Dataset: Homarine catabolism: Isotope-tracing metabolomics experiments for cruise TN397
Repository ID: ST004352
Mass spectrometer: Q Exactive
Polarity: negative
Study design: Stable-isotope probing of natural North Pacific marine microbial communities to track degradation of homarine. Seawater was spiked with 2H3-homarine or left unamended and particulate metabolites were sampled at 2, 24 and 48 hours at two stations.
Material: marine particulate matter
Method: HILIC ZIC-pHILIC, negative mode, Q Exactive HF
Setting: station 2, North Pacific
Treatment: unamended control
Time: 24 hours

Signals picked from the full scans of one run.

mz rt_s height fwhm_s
221.0678 1447 4.0e4 8
157.0113 1448 6.1e4 26
82.0480 1448 3.9e4 9
142.0613 1449 4.3e4 19
135.0302 1450 1.5e5 36
96.0555 1450 1.1e5 72
216.0888 1450 4.8e4 20
128.0455 1450 4.8e4 26
158.0461 1450 4.5e4 16
226.8674 1450 4.3e4 15
87.0268 1450 3.9e4 16
109.0225 1451 6.0e4 12
82.0399 1452 3.4e5 6
219.0883 1452 5.9e4 20
218.0679 1452 4.9e4 23
81.0446 1453 4.2e5 33
135.0190 1453 1.7e5 48
160.0619 1453 7.3e4 21
189.0412 1453 6.9e4 26
201.0776 1453 6.5e4 32
61.0087 1454 1.6e5 14
153.0661 1454 6.2e4 43
163.0505 1454 6.1e4 11
171.0404 1454 5.5e4 4
190.9181 1454 4.5e4 20
214.0809 1455 7.4e4 28
147.0555 1455 4.6e4 19
228.0886 1455 4.0e4 6
132.0293 1455 4.0e4 5
87.0076 1456 3.8e5 50
138.0663 1456 1.6e5 68
217.0727 1456 5.0e4 36
128.0091 1456 4.8e4 17
127.0390 1456 4.1e4 6
157.0611 1456 4.0e4 15
150.0664 1457 3.0e5 88
61.0044 1457 9.3e4 14
164.0821 1457 5.7e4 10
140.0343 1457 5.5e4 14
95.0602 1457 4.3e4 15
185.0462 1457 4.2e4 6
195.0519 1457 3.9e4 5
110.0429 1458 2.1e5 74
196.0721 1458 5.2e4 10
106.0160 1459 4.9e4 31
99.9879 1460 6.1e4 38
96.0273 1460 5.5e4 27
114.0297 1460 5.3e4 34
75.0187 1460 4.9e4 14
271.9005 1460 4.7e4 10
152.0345 1461 3.8e4 8
93.0195 1462 6.0e4 40
84.0206 1462 3.9e4 8
80.0129 1462 3.9e4 25
131.9905 1463 7.7e4 52
207.0521 1463 4.3e4 16
107.0355 1464 4.7e5 4
107.0433 1464 1.8e5 49
61.9882 1464 5.0e4 17
111.0553 1465 3.3e5 50
100.0393 1465 2.0e5 53
109.0144 1465 5.2e4 39
117.0448 1465 3.8e4 4
115.0138 1466 1.6e5 70
85.0395 1466 1.5e5 64
135.0301 1466 1.3e5 5
127.0390 1466 5.9e4 20
198.0225 1466 4.4e4 21
110.0237 1466 2.4e5 61
219.0884 1466 6.6e4 7
157.0113 1466 6.2e4 22
87.0269 1466 5.8e4 26
138.9135 1466 5.6e4 18
172.0508 1466 5.0e4 8
110.0369 1466 4.9e4 7
226.8688 1466 4.5e4 6
105.0447 1467 4.4e5 49
94.0287 1467 3.5e5 74
116.0342 1467 1.1e5 37
96.9589 1468 3.1e5 5
146.0544 1468 3.9e4 10
109.0032 1469 1.0e5 46
124.0393 1469 8.0e4 27
195.0518 1469 4.9e4 9
186.0779 1469 4.5e4 28
191.0933 1469 3.8e4 6
129.0547 1470 1.1e5 82
102.0549 1470 9.1e4 71
142.0613 1470 5.8e4 22
125.0710 1470 5.7e4 31
149.0460 1471 2.3e5 73
79.0289 1471 9.3e4 64
117.0546 1471 4.3e4 9
92.9739 1471 4.3e4 6
232.0840 1471 4.0e4 12
88.0028 1472 2.0e5 38
61.0361 1472 1.1e5 16
228.0697 1472 6.4e4 55
221.0678 1472 5.2e4 26
198.0780 1472 3.9e4 20
199.0619 1473 4.0e4 9
93.0334 1475 3.7e5 44
188.0573 1475 5.6e4 69
207.9529 1475 5.5e4 32
164.0822 1475 5.4e4 16
142.0402 1475 4.5e4 6
112.0267 1475 3.9e4 9
114.0186 1476 4.2e5 54
150.0300 1476 2.5e5 73
61.9882 1476 6.0e4 10
200.0573 1476 5.3e4 10
122.0430 1476 5.2e4 47
207.0883 1476 4.8e4 34
120.9712 1476 4.3e4 21
133.0509 1477 1.8e5 94
91.0209 1477 1.8e5 32
66.0165 1477 5.1e4 12
123.0077 1477 5.1e4 21
98.0429 1477 4.0e4 10
139.0139 1478 9.7e4 47
61.0366 1478 6.5e4 9
173.0825 1478 5.9e4 11
174.9405 1478 5.2e4 15
123.0553 1479 3.0e5 92
126.0298 1479 2.3e5 62
116.0243 1479 2.0e5 61
117.0181 1479 1.5e5 79
90.0184 1479 6.0e4 28
248.9659 1479 4.8e4 7
114.0550 1479 4.3e4 17
197.0677 1479 4.1e4 11
117.0032 1479 4.1e4 12
81.0446 1480 4.9e5 37
72.9919 1480 4.0e5 53
89.0133 1480 1.2e5 57
141.0659 1480 5.7e4 67
217.0727 1480 5.1e4 7
196.0722 1480 4.7e4 19
76.0028 1481 3.7e5 62
61.0174 1481 2.9e5 16
132.0292 1482 5.5e4 20
195.0519 1482 4.5e4 16
112.0141 1485 9.0e4 71
172.0509 1485 4.6e4 24
92.9662 1485 4.4e4 19
61.0087 1486 1.3e5 18
119.0352 1487 5.2e4 50
112.0222 1487 4.2e4 11
147.0555 1487 4.1e4 6
127.0139 1489 1.3e5 58
80.0130 1489 4.9e4 18
119.0240 1490 4.4e5 72
127.0502 1490 3.3e5 72
112.0393 1490 2.1e5 61
141.0296 1490 2.0e5 65
97.0032 1490 1.9e5 67
190.0616 1490 7.3e4 13
128.0091 1490 6.2e4 31
207.0519 1490 6.2e4 13
192.0409 1490 5.4e4 38
232.0838 1490 5.3e4 12
160.0620 1490 5.3e4 28
137.0347 1490 5.1e5 61
114.0186 1490 4.9e5 17
124.0506 1490 4.4e5 83
152.0457 1490 3.9e5 72
140.0456 1490 3.9e5 76
85.0032 1490 3.8e5 46
111.0553 1490 3.7e5 32
84.0079 1490 3.6e5 47
84.0191 1490 2.8e5 68
139.0503 1490 2.8e5 73
118.0400 1490 2.7e5 82
98.0348 1490 2.5e5 66
67.0289 1490 2.5e5 71
94.0035 1490 2.3e5 34
129.0296 1490 2.3e5 61
102.0185 1490 2.2e5 61
151.0504 1490 1.5e5 60
153.0297 1490 1.5e5 49
126.0186 1490 1.2e5 47
143.0452 1490 1.1e5 54
115.0502 1490 1.1e5 34
168.0770 1490 5.6e4 37
140.0343 1490 5.4e4 32
117.0546 1490 4.6e4 13
164.0821 1490 4.1e4 7
131.0453 1490 4.0e4 13
123.0189 1491 3.6e5 61
116.0243 1491 1.6e5 8
135.0190 1491 1.5e5 10
165.0409 1491 1.0e5 31
61.0368 1491 8.2e4 5
213.0732 1491 7.7e4 6
219.0882 1491 5.0e4 11
185.0102 1491 4.9e4 6
87.0440 1492 3.0e5 36
157.0611 1493 5.2e4 7
83.0320 1494 6.1e4 31
131.0354 1495 2.4e5 82
176.0571 1495 6.1e4 61
218.0680 1495 5.4e4 9
173.0825 1495 4.7e4 4
88.0029 1496 1.9e5 19
123.0077 1497 5.1e4 8
